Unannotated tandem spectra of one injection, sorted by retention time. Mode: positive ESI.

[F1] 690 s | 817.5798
MZ <- c(109.104, 211.204, 234.190, 277.225, 281.247, 282.253, 283.253, 469.276, 470.281, 521.307, 747.510, 749.518, 750.525, 751.523, 771.501, 813.621, 814.622, 815.555, 815.612, 817.581)
height <- c(3, 4, 3, 3, 11, 9, 4, 9, 5, 9, 4, 67, 31, 8, 5, 6, 7, 5, 6, 100)

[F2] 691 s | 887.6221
MZ <- c(123.119, 233.192, 269.248, 277.218, 307.265, 308.269, 309.271, 447.300, 749.517, 750.519, 751.525, 883.677, 884.667, 885.690, 887.618)
height <- c(7, 7, 16, 7, 23, 17, 10, 5, 21, 17, 9, 11, 8, 6, 100)

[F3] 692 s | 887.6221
MZ <- c(165.089, 177.115, 269.246, 270.247, 271.148, 277.214, 307.264, 308.266, 313.280, 469.271, 521.307, 749.518, 750.530, 751.517, 883.664, 884.672, 887.622)
height <- c(7, 4, 12, 5, 6, 7, 15, 6, 8, 4, 7, 25, 10, 5, 21, 13, 100)

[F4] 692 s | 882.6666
MZ <- c(109.103, 121.063, 147.078, 165.095, 233.190, 277.217, 278.222, 307.263, 308.266, 351.292, 749.515, 750.527, 882.664)
height <- c(6, 8, 8, 10, 21, 18, 6, 100, 23, 5, 27, 13, 75)

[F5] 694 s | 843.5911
MZ <- c(175.100, 211.208, 269.246, 270.254, 307.261, 308.264, 469.270, 495.295, 509.265, 775.529, 776.534, 777.536, 778.534, 797.511, 798.501, 839.645, 840.635, 841.620, 843.594)
height <- c(6, 4, 15, 4, 6, 9, 14, 5, 10, 70, 34, 8, 4, 11, 5, 14, 6, 6, 100)

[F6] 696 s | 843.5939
MZ <- c(233.183, 269.245, 307.263, 308.267, 469.278, 470.280, 547.325, 548.317, 711.493, 775.530, 776.536, 776.633, 777.534, 797.509, 839.643, 840.641, 841.647, 843.595)
height <- c(5, 8, 7, 6, 5, 3, 7, 2, 3, 45, 17, 3, 9, 3, 3, 5, 4, 100)

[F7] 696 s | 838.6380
MZ <- c(95.083, 121.064, 147.080, 165.093, 209.130, 233.189, 234.191, 277.216, 307.263, 308.267, 469.276, 775.535, 776.534, 835.557, 836.566, 838.638)
height <- c(9, 7, 5, 11, 9, 23, 7, 7, 100, 22, 7, 40, 9, 23, 10, 100)

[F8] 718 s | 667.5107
MZ <- c(667.148, 667.404, 667.510)
height <- c(4, 7, 100)

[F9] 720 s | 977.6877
MZ <- c(147.081, 148.080, 309.277, 310.282, 311.288, 775.532, 776.537, 972.719, 973.728, 974.612, 974.733, 977.688)
height <- c(5, 5, 31, 15, 5, 5, 10, 6, 18, 8, 12, 100)

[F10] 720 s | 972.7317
MZ <- c(165.092, 233.189, 277.216, 309.279, 310.282, 311.290, 972.728)
height <- c(6, 16, 12, 100, 27, 7, 24)

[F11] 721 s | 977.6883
MZ <- c(121.064, 147.078, 233.188, 234.197, 235.200, 277.218, 278.214, 279.222, 309.279, 310.280, 311.285, 775.529, 776.543, 933.475, 972.735, 973.559, 973.735, 974.744, 975.733, 977.689)
height <- c(2, 2, 6, 2, 2, 4, 2, 1, 29, 19, 3, 3, 1, 1, 5, 2, 5, 6, 2, 100)

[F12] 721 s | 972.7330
MZ <- c(121.062, 135.122, 147.082, 147.115, 165.092, 175.150, 177.113, 191.109, 231.170, 233.188, 234.190, 247.241, 259.206, 273.257, 277.215, 303.225, 309.279, 310.281, 311.284, 353.302, 972.732)
height <- c(3, 2, 3, 5, 5, 3, 3, 3, 3, 13, 7, 3, 2, 3, 14, 3, 100, 20, 5, 3, 32)

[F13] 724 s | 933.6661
MZ <- c(121.065, 147.079, 165.094, 233.190, 234.195, 273.253, 277.216, 278.218, 309.280, 310.283, 311.287, 801.549, 928.706, 929.711, 930.713, 931.716, 933.666)
height <- c(2, 3, 2, 4, 2, 2, 4, 2, 16, 12, 4, 1, 3, 12, 9, 3, 100)

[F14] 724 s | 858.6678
MZ <- c(165.091, 233.192, 277.217, 283.264, 284.267, 285.268, 415.339, 519.289, 579.356, 775.530, 776.541, 789.558, 790.556, 791.548, 811.543, 858.668)
height <- c(3, 10, 4, 100, 16, 6, 5, 3, 6, 6, 4, 8, 3, 3, 4, 44)

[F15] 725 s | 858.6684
MZ <- c(121.067, 147.082, 165.088, 177.114, 193.132, 231.174, 233.193, 277.217, 278.223, 283.264, 284.266, 285.268, 725.525, 775.539, 789.564, 790.559, 791.554, 793.583, 858.667)
height <- c(3, 2, 3, 5, 3, 3, 9, 7, 3, 100, 22, 3, 7, 2, 3, 2, 2, 2, 52)

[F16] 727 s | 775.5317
MZ <- c(111.088, 115.041, 187.067, 203.052, 263.258, 313.274, 336.258, 469.277, 491.299, 491.359, 492.297, 497.308, 498.312, 499.309, 519.292, 520.294, 754.621, 773.556, 775.533)
height <- c(3, 3, 3, 4, 3, 8, 6, 4, 10, 3, 6, 25, 5, 3, 10, 6, 3, 7, 100)

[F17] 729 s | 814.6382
MZ <- c(121.064, 165.091, 233.188, 277.220, 283.263, 284.267, 309.276, 535.323, 745.529, 751.533, 812.633, 814.639)
height <- c(5, 8, 6, 7, 100, 26, 4, 5, 4, 11, 3, 47)

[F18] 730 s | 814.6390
MZ <- c(121.065, 147.082, 149.099, 166.093, 175.095, 209.111, 233.191, 234.191, 277.214, 281.239, 282.216, 283.084, 283.263, 284.267, 285.273, 469.272, 470.275, 535.326, 745.523, 751.535, 752.538, 814.636)
height <- c(2, 3, 3, 2, 2, 3, 8, 3, 10, 2, 2, 2, 100, 22, 2, 2, 2, 2, 2, 13, 2, 55)

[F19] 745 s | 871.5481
MZ <- c(277.215, 297.277, 497.307, 803.563, 803.644, 804.565, 804.677, 805.569, 825.550)
height <- c(5, 13, 13, 100, 7, 32, 7, 16, 6)

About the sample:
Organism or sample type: Cyanobacteria
Instrument: maXis
Data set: Cyanobacteria Plate 32 33 34
MassIVE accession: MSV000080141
